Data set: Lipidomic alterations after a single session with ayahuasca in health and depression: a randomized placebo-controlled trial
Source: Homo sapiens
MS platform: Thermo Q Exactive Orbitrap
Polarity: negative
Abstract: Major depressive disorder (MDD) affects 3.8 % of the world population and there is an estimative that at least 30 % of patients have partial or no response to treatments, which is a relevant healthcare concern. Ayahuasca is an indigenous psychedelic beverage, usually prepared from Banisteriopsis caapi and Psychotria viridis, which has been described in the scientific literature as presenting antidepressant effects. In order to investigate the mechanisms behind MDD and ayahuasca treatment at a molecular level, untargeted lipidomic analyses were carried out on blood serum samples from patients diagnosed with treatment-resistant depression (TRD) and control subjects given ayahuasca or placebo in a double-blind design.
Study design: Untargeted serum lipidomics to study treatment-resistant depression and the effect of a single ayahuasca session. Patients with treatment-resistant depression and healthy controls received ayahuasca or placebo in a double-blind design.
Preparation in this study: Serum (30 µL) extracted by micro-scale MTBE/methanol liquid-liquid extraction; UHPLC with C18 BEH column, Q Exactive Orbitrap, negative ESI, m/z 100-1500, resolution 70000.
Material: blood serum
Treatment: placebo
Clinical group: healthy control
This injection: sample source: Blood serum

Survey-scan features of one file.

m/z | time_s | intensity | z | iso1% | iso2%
331.1398 | 568 | 2.1e5 | - | - | -
156.9984 | 568 | 1.9e5 | - | - | -
245.1030 | 568 | 1.3e5 | - | - | -
393.2676 | 568 | 1.2e5 | - | - | -
364.8889 | 568 | 1.1e5 | - | - | -
548.2584 | 568 | 1.0e5 | - | - | -
141.0234 | 569 | 2.5e5 | - | - | -
141.0123 | 569 | 2.2e5 | - | - | -
473.3842 | 569 | 2.1e5 | - | - | -
217.0898 | 569 | 1.7e5 | - | - | -
429.2493 | 569 | 1.3e5 | - | - | -
509.3158 | 569 | 1.2e5 | - | - | -
269.0132 | 569 | 1.4e5 | - | - | -
448.9964 | 569 | 1.2e5 | - | - | -
375.2024 | 569 | 1.1e5 | - | - | -
475.2546 | 569 | 8.5e4 | - | - | -
547.2958 | 570 | 1.9e5 | - | - | -
227.1291 | 570 | 1.4e5 | - | - | -
168.0302 | 570 | 1.4e5 | - | - | -
194.9888 | 570 | 1.3e5 | - | - | -
568.3529 | 570 | 1.2e5 | - | - | -
361.2233 | 570 | 9.5e4 | - | - | -
640.2660 | 571 | 2.1e5 | - | - | -
801.2633 | 571 | 1.8e5 | - | - | -
407.2652 | 571 | 1.4e5 | - | - | -
392.9054 | 571 | 1.3e5 | - | - | -
597.3493 | 571 | 1.2e5 | - | - | -
715.2860 | 571 | 1.2e5 | - | - | -
173.1182 | 571 | 1.2e5 | - | - | -
359.0843 | 571 | 1.2e5 | - | - | -
194.9281 | 571 | 1.1e5 | - | - | -
405.2132 | 571 | 9.5e4 | - | - | -
892.6070 | 571 | 1.8e5 | - | - | -
359.2078 | 571 | 1.6e5 | - | - | -
346.8788 | 571 | 1.2e5 | - | - | -
495.4423 | 571 | 1.2e5 | - | - | -
445.2433 | 571 | 1.1e5 | - | - | -
287.1865 | 571 | 9.6e4 | - | - | -
747.3304 | 572 | 2.0e5 | - | - | -
643.3553 | 572 | 1.9e5 | - | - | -
375.1661 | 572 | 1.9e5 | - | - | -
465.5708 | 572 | 1.5e5 | - | - | -
229.1443 | 572 | 1.5e5 | - | - | -
252.9788 | 572 | 1.4e5 | - | - | -
574.9651 | 572 | 1.4e5 | - | - | -
278.0007 | 572 | 1.3e5 | - | - | -
842.5913 | 572 | 1.1e5 | - | - | -
604.2521 | 572 | 1.0e5 | - | - | -
199.1340 | 573 | 1.9e5 | - | - | -
562.2889 | 573 | 1.5e5 | - | - | -
336.9100 | 573 | 1.4e5 | - | - | -
816.5758 | 573 | 1.4e5 | - | - | -
304.9642 | 573 | 1.3e5 | - | - | -
243.1602 | 573 | 1.3e5 | - | - | -
327.1449 | 573 | 1.2e5 | - | - | -
275.0263 | 573 | 1.2e5 | - | - | -
171.0200 | 573 | 1.0e5 | - | - | -
363.0428 | 573 | 9.4e4 | - | - | -
280.9741 | 574 | 1.4e5 | - | - | -
171.0662 | 574 | 1.3e5 | - | - | -
741.3334 | 574 | 9.6e4 | - | - | -
588.3067 | 574 | 8.6e4 | - | - | -
441.0180 | 574 | 2.0e5 | - | - | -
868.6071 | 574 | 1.4e5 | - | - | -
415.1975 | 574 | 9.5e4 | - | - | -
361.0119 | 575 | 1.4e5 | - | - | -
375.2027 | 575 | 1.4e5 | - | - | -
361.1869 | 575 | 1.3e5 | - | - | -
671.2965 | 575 | 1.3e5 | - | - | -
299.1865 | 575 | 1.2e5 | - | - | -
216.0044 | 575 | 1.2e5 | - | - | -
681.3020 | 575 | 1.1e5 | - | - | -
870.6230 | 576 | 3.1e5 | - | - | -
741.2967 | 576 | 1.5e5 | - | - | -
122.0329 | 576 | 1.3e5 | - | - | -
371.1704 | 576 | 1.1e5 | - | - | -
484.2647 | 576 | 1.1e5 | - | - | -
126.9872 | 576 | 1.0e5 | - | - | -
665.5823 | 576 | 8.8e4 | - | - | -
283.1916 | 576 | 1.8e5 | - | - | -
173.0455 | 576 | 1.1e5 | - | - | -
355.9780 | 576 | 1.0e5 | - | - | -
830.5911 | 576 | 9.4e4 | - | - | -
248.0800 | 577 | 1.5e5 | - | - | -
229.0444 | 577 | 1.1e5 | - | - | -
285.1346 | 577 | 9.9e4 | - | - | -
360.0168 | 578 | 2.1e5 | - | - | -
298.2467 | 578 | 1.4e5 | - | - | -
213.0154 | 578 | 1.2e5 | - | - | -
216.9844 | 578 | 1.1e5 | - | - | -
345.2281 | 578 | 1.1e5 | - | - | -
289.1293 | 578 | 1.1e5 | - | - | -
363.2026 | 578 | 1.0e5 | - | - | -
666.3185 | 578 | 1.0e5 | - | - | -
134.8650 | 579 | 1.3e5 | - | - | -
748.3322 | 579 | 1.0e5 | - | - | -
713.2970 | 579 | 1.2e5 | - | - | -
283.1555 | 579 | 9.0e4 | - | - | -
803.2617 | 579 | 8.5e4 | - | - | -
197.9631 | 580 | 1.4e5 | - | - | -
141.0920 | 580 | 1.2e5 | - | - | -
282.2521 | 580 | 1.1e5 | - | - | -
305.1609 | 580 | 1.0e5 | - | - | -
215.1652 | 580 | 9.1e4 | - | - | -
275.1502 | 581 | 1.1e5 | - | - | -
375.2936 | 581 | 1.4e5 | - | - | -
139.0764 | 581 | 1.1e5 | - | - | -
399.2023 | 581 | 8.4e4 | - | - | -
801.2637 | 582 | 1.3e5 | - | - | -
776.6151 | 582 | 1.1e5 | - | - | -
216.9944 | 583 | 3.8e5 | - | - | -
278.0007 | 583 | 1.4e5 | - | - | -
264.9463 | 583 | 1.3e5 | - | - | -
659.5498 | 583 | 1.2e5 | - | - | -
169.0170 | 583 | 1.0e5 | - | - | -
194.9887 | 583 | 8.8e4 | - | - | -
195.1027 | 583 | 8.6e4 | - | - | -
364.8891 | 584 | 1.6e5 | - | - | -
158.9888 | 584 | 1.0e5 | - | - | -
345.1917 | 584 | 8.5e4 | - | - | -
185.1183 | 584 | 2.4e5 | - | - | -
173.1182 | 584 | 1.3e5 | - | - | -
269.0132 | 584 | 1.2e5 | - | - | -
171.0664 | 584 | 9.3e4 | - | - | -
287.1498 | 584 | 8.3e4 | - | - | -
234.1580 | 585 | 1.7e5 | - | - | -
487.2911 | 585 | 7.4e4 | - | - | -
151.0400 | 586 | 2.5e5 | - | - | -
336.9516 | 586 | 1.3e5 | - | - | -
241.1809 | 586 | 1.3e5 | - | - | -
490.8730 | 586 | 1.1e5 | - | - | -
503.2858 | 586 | 1.1e5 | - | - | -
225.1133 | 586 | 1.1e5 | - | - | -
213.1135 | 586 | 9.7e4 | - | - | -
219.9990 | 586 | 1.4e5 | - | - | -
377.0039 | 586 | 1.3e5 | - | - | -
276.9431 | 586 | 9.5e4 | - | - | -
149.0607 | 586 | 8.8e4 | - | - | -
156.9984 | 587 | 1.6e5 | - | - | -
378.9850 | 587 | 1.5e5 | - | - | -
815.6286 | 587 | 1.2e5 | - | - | -
270.2523 | 587 | 1.1e5 | - | - | -
768.3158 | 587 | 1.0e5 | - | - | -
301.1294 | 587 | 9.9e4 | - | - | -
489.2709 | 587 | 8.8e4 | - | - | -
471.2916 | 588 | 2.2e5 | - | - | -
285.2709 | 588 | 1.3e5 | - | - | -
475.2547 | 588 | 1.2e5 | - | - | -
401.1817 | 588 | 1.2e5 | - | - | -
343.1762 | 589 | 1.5e5 | - | - | -
550.5289 | 589 | 1.9e5 | - | - | -
180.0666 | 589 | 1.7e5 | - | - | -
407.2823 | 589 | 1.4e5 | - | - | -
173.0454 | 589 | 1.0e5 | - | - | -
314.9154 | 589 | 1.0e5 | - | - | -
353.3424 | 591 | 2.9e5 | - | - | -
574.9654 | 591 | 1.3e5 | - | - | -
313.2386 | 591 | 1.3e5 | - | - | -
363.0428 | 591 | 1.2e5 | - | - | -
173.0819 | 591 | 1.1e5 | - | - | -
417.2500 | 591 | 9.4e4 | - | - | -
141.0231 | 592 | 2.3e5 | - | - | -
202.9969 | 592 | 1.7e5 | - | - | -
453.3951 | 592 | 1.6e5 | - | - | -
156.9809 | 592 | 1.3e5 | - | - | -
778.5873 | 592 | 1.1e5 | - | - | -
363.2027 | 592 | 1.0e5 | - | - | -
421.2994 | 592 | 9.7e4 | - | - | -
315.1812 | 592 | 7.9e4 | - | - | -
465.3351 | 592 | 2.1e5 | - | - | -
351.2208 | 592 | 1.4e5 | - | - | -
742.2982 | 592 | 9.4e4 | - | - | -
215.1289 | 593 | 1.7e5 | - | - | -
816.5757 | 593 | 1.4e5 | - | - | -
269.0130 | 593 | 1.3e5 | - | - | -
463.3281 | 593 | 1.1e5 | - | - | -
125.0971 | 594 | 1.3e5 | - | - | -
346.8784 | 594 | 1.1e5 | - | - | -
216.9944 | 594 | 3.1e5 | - | - | -
698.3293 | 594 | 1.2e5 | - | - | -
155.1078 | 594 | 1.1e5 | - | - | -
156.0051 | 594 | 1.0e5 | - | - | -
289.1294 | 594 | 1.0e5 | - | - | -
153.0920 | 594 | 9.3e4 | - | - | -
568.3532 | 595 | 1.6e5 | - | - | -
405.2681 | 595 | 1.6e5 | - | - | -
459.2603 | 595 | 1.1e5 | - | - | -
415.1974 | 595 | 1.1e5 | - | - | -
182.9885 | 595 | 9.5e4 | - | - | -
830.5920 | 596 | 1.1e5 | - | - | -
619.5669 | 596 | 1.0e5 | - | - | -
287.1138 | 596 | 8.8e4 | - | - | -
457.9988 | 597 | 1.5e5 | - | - | -
616.2718 | 597 | 1.3e5 | - | - | -
301.9808 | 597 | 1.3e5 | - | - | -
419.2287 | 597 | 1.1e5 | - | - | -
572.8760 | 597 | 1.1e5 | - | - | -
715.2869 | 597 | 1.5e5 | - | - | -
531.2840 | 597 | 1.5e5 | - | - | -
168.0302 | 597 | 1.5e5 | - | - | -
672.5803 | 597 | 1.4e5 | - | - | -
209.0043 | 597 | 1.2e5 | - | - | -
478.9860 | 597 | 1.1e5 | - | - | -
313.1295 | 597 | 9.9e4 | - | - | -
467.2861 | 598 | 2.4e5 | - | - | -
302.9990 | 598 | 1.7e5 | - | - | -
149.0608 | 598 | 1.1e5 | - | - | -
171.0664 | 598 | 9.7e4 | - | - | -
387.3302 | 598 | 9.5e4 | - | - | -
768.3158 | 599 | 1.5e5 | - | - | -
229.1444 | 599 | 1.2e5 | - | - | -
393.2674 | 599 | 9.8e4 | - | - | -
645.5519 | 599 | 3.6e5 | 1 | 48 | -
227.0927 | 599 | 1.5e5 | - | - | -
221.9993 | 599 | 1.3e5 | - | - | -
393.1711 | 599 | 1.3e5 | - | - | -
224.0233 | 599 | 1.1e5 | - | - | -
123.9021 | 599 | 1.1e5 | - | - | -
584.3835 | 599 | 9.4e4 | - | - | -
653.5834 | 600 | 2.3e5 | - | - | -
503.2865 | 600 | 1.7e5 | - | - | -
630.3416 | 600 | 1.4e5 | - | - | -
173.1182 | 600 | 1.3e5 | - | - | -
301.1292 | 600 | 1.3e5 | - | - | -
221.0665 | 600 | 1.2e5 | - | - | -
255.1238 | 600 | 1.2e5 | - | - | -
299.1864 | 601 | 1.4e5 | - | - | -
336.9517 | 601 | 1.3e5 | - | - | -
465.5752 | 601 | 1.2e5 | - | - | -
413.2192 | 601 | 9.6e4 | - | - | -
644.5580 | 602 | 4.2e5 | - | - | -
271.2281 | 602 | 1.8e5 | - | - | -
239.0948 | 602 | 1.3e5 | - | - | -
562.2889 | 602 | 1.4e5 | - | - | -
465.3518 | 602 | 1.3e5 | - | - | -
525.3092 | 602 | 1.0e5 | - | - | -
209.0044 | 603 | 1.3e5 | - | - | -
363.2023 | 603 | 1.2e5 | - | - | -
486.3101 | 604 | 2.1e5 | - | - | -
148.9701 | 604 | 1.7e5 | - | - | -
677.6092 | 604 | 1.5e5 | - | - | -
421.2997 | 604 | 1.5e5 | - | - | -
637.3061 | 604 | 1.3e5 | - | - | -
229.0447 | 604 | 1.0e5 | - | - | -
621.5823 | 604 | 2.6e5 | - | - | -
280.9740 | 604 | 1.5e5 | - | - | -
241.1808 | 604 | 1.4e5 | - | - | -
173.0818 | 604 | 1.3e5 | - | - | -
301.0107 | 604 | 1.3e5 | - | - | -
361.1868 | 605 | 1.7e5 | - | - | -
252.9787 | 605 | 1.5e5 | - | - | -
531.2831 | 605 | 1.3e5 | - | - | -
619.5674 | 606 | 1.4e5 | - | - | -
156.9809 | 606 | 1.3e5 | - | - | -
469.3114 | 606 | 1.1e5 | - | - | -
585.3313 | 607 | 3.1e5 | - | - | -
141.0225 | 607 | 2.6e5 | - | - | -
461.2399 | 607 | 2.4e5 | - | - | -
490.2506 | 607 | 2.0e5 | - | - | -
377.0037 | 607 | 1.8e5 | - | - | -
299.1862 | 607 | 1.2e5 | - | - | -
429.2125 | 607 | 1.1e5 | - | - | -
393.2676 | 607 | 1.8e5 | - | - | -
621.3020 | 607 | 1.5e5 | - | - | -
561.3258 | 608 | 2.9e5 | - | - | -
168.0197 | 608 | 2.1e5 | - | - | -
742.3367 | 608 | 1.6e5 | - | - | -
665.5830 | 608 | 1.6e5 | - | - | -
225.1133 | 608 | 1.4e5 | - | - | -
478.9861 | 608 | 1.3e5 | - | - | -
766.3419 | 608 | 1.1e5 | - | - | -
217.0137 | 609 | 3.3e5 | - | - | -
448.3353 | 609 | 2.1e5 | - | - | -
300.2626 | 609 | 2.1e5 | - | - | -
213.0154 | 609 | 1.4e5 | - | - | -
407.2651 | 609 | 1.3e5 | - | - | -
802.2646 | 609 | 2.9e5 | - | - | -
562.2882 | 609 | 1.8e5 | - | - | -
162.0197 | 609 | 1.5e5 | - | - | -
853.5896 | 609 | 1.4e5 | - | - | -
510.3552 | 610 | 4.1e5 | - | - | -
387.2027 | 610 | 2.2e5 | - | - | -
767.2862 | 610 | 1.9e5 | - | - | -
644.3570 | 610 | 1.5e5 | - | - | -
289.1294 | 610 | 1.5e5 | - | - | -
201.0305 | 610 | 1.4e5 | - | - | -
328.9591 | 611 | 1.9e5 | - | - | -
415.2336 | 611 | 1.8e5 | - | - | -
113.0608 | 611 | 1.7e5 | - | - | -
301.0778 | 612 | 2.0e5 | - | - | -
354.0136 | 612 | 1.8e5 | - | - | -
563.2842 | 612 | 1.8e5 | - | - | -
234.9757 | 612 | 1.7e5 | - | - | -
484.3125 | 612 | 4.3e5 | - | - | -
665.6096 | 612 | 2.3e5 | - | - | -
241.1446 | 612 | 1.8e5 | - | - | -
255.1240 | 612 | 1.6e5 | - | - | -
245.1030 | 612 | 1.6e5 | - | - | -
371.1710 | 612 | 1.4e5 | - | - | -
141.0110 | 613 | 3.2e5 | - | - | -
141.0124 | 613 | 2.3e5 | - | - | -
496.8903 | 613 | 1.6e5 | - | - | -
156.9984 | 614 | 1.9e5 | - | - | -
661.3470 | 614 | 1.6e5 | - | - | -
300.0806 | 614 | 2.6e5 | - | - | -
501.4162 | 614 | 2.2e5 | - | - | -
711.3039 | 614 | 2.2e5 | - | - | -
300.2627 | 614 | 1.6e5 | - | - | -
409.4050 | 615 | 3.4e5 | - | - | -
453.2977 | 615 | 3.3e5 | - | - | -
202.0294 | 615 | 2.8e5 | - | - | -
257.1032 | 615 | 2.4e5 | - | - | -
556.8569 | 615 | 2.3e5 | - | - | -
301.1294 | 615 | 1.7e5 | - | - | -
346.8786 | 615 | 1.5e5 | - | - | -
465.3517 | 615 | 1.5e5 | - | - | -
146.9629 | 615 | 1.5e5 | - | - | -
202.9970 | 616 | 2.0e5 | - | - | -
228.0453 | 617 | 2.8e5 | - | - | -
135.0451 | 617 | 2.8e5 | - | - | -
769.3169 | 617 | 2.3e5 | - | - | -
287.9115 | 617 | 1.7e5 | - | - | -
804.2630 | 617 | 1.6e5 | - | - | -
632.8444 | 617 | 1.6e5 | - | - | -
124.8480 | 617 | 1.3e5 | - | - | -
209.9689 | 617 | 1.3e5 | - | - | -
141.0532 | 617 | 1.3e5 | - | - | -
213.0257 | 617 | 3.9e5 | - | - | -
389.0766 | 617 | 3.4e5 | - | - | -
200.9452 | 617 | 2.3e5 | - | - | -
357.1920 | 617 | 2.2e5 | - | - | -
368.3617 | 617 | 2.2e5 | - | - | -
468.8366 | 617 | 2.0e5 | - | - | -
290.8834 | 617 | 2.0e5 | - | - | -
459.2605 | 617 | 1.7e5 | - | - | -
216.9178 | 618 | 2.3e5 | - | - | -
301.1656 | 618 | 1.9e5 | - | - | -
323.2209 | 618 | 1.7e5 | - | - | -
199.0976 | 619 | 2.7e5 | - | - | -
287.0447 | 619 | 2.2e5 | - | - | -
140.9721 | 619 | 2.1e5 | - | - | -
252.9787 | 619 | 2.1e5 | - | - | -
289.1295 | 619 | 1.8e5 | - | - | -
465.0379 | 619 | 1.5e5 | - | - | -
271.1189 | 619 | 2.8e5 | - | - | -
376.8915 | 619 | 2.7e5 | - | - | -
211.1339 | 619 | 2.1e5 | - | - | -
283.1916 | 619 | 1.8e5 | - | - | -
364.8892 | 620 | 2.1e5 | - | - | -
465.5756 | 620 | 1.8e5 | - | - | -
375.1665 | 620 | 1.4e5 | - | - | -
203.0297 | 621 | 3.0e5 | - | - | -
375.2026 | 621 | 1.9e5 | - | - | -
378.9851 | 621 | 1.8e5 | - | - | -
423.4211 | 622 | 4.4e5 | - | - | -
311.2957 | 622 | 3.2e5 | - | - | -
567.3784 | 622 | 3.1e5 | - | - | -
494.8279 | 622 | 2.1e5 | - | - | -
382.9149 | 622 | 1.6e5 | - | - | -
314.9806 | 622 | 3.4e5 | - | - | -
380.0328 | 622 | 3.1e5 | - | - | -
203.9999 | 622 | 2.1e5 | - | - | -
465.3352 | 623 | 3.4e5 | - | - | -
354.9255 | 623 | 2.9e5 | - | - | -
375.2937 | 623 | 2.7e5 | - | - | -
402.0001 | 623 | 2.5e5 | - | - | -
224.0234 | 623 | 2.3e5 | - | - | -
449.0980 | 623 | 2.2e5 | - | - | -
690.5613 | 623 | 2.2e5 | - | - | -
390.8430 | 623 | 1.5e5 | - | - | -
973.7849 | 624 | 4.4e5 | - | - | -
216.0044 | 624 | 2.9e5 | - | - | -
437.0254 | 624 | 2.3e5 | - | - | -
594.8589 | 624 | 2.3e5 | - | - | -
330.9470 | 624 | 2.0e5 | - | - | -
269.0133 | 624 | 2.0e5 | - | - | -
538.3916 | 624 | 1.9e5 | - | - | -
178.9430 | 624 | 2.4e5 | - | - | -
420.9159 | 624 | 2.1e5 | - | - | -
765.3410 | 625 | 3.0e5 | 1 | 76 | -
304.9643 | 625 | 2.8e5 | - | - | -
298.1565 | 625 | 2.8e5 | - | - | -
507.4783 | 625 | 2.6e5 | - | - | -
417.3223 | 625 | 2.3e5 | - | - | -
688.3105 | 626 | 3.5e5 | - | - | -
471.2806 | 626 | 2.8e5 | - | - | -
744.2958 | 626 | 2.7e5 | - | - | -
974.7875 | 626 | 2.7e5 | - | - | -
662.5294 | 626 | 2.0e5 | - | - | -
389.2905 | 626 | 1.9e5 | - | - | -
141.0232 | 627 | 4.5e5 | - | - | -
689.5576 | 627 | 3.9e5 | - | - | -
396.9828 | 627 | 3.7e5 | - | - | -
534.8207 | 627 | 3.1e5 | - | - | -
639.2644 | 627 | 3.0e5 | - | - | -
465.4309 | 627 | 2.6e5 | - | - | -
465.5749 | 627 | 2.3e5 | - | - | -
598.9382 | 627 | 2.1e5 | - | - | -
366.2703 | 627 | 2.1e5 | - | - | -
239.1288 | 627 | 1.9e5 | - | - | -
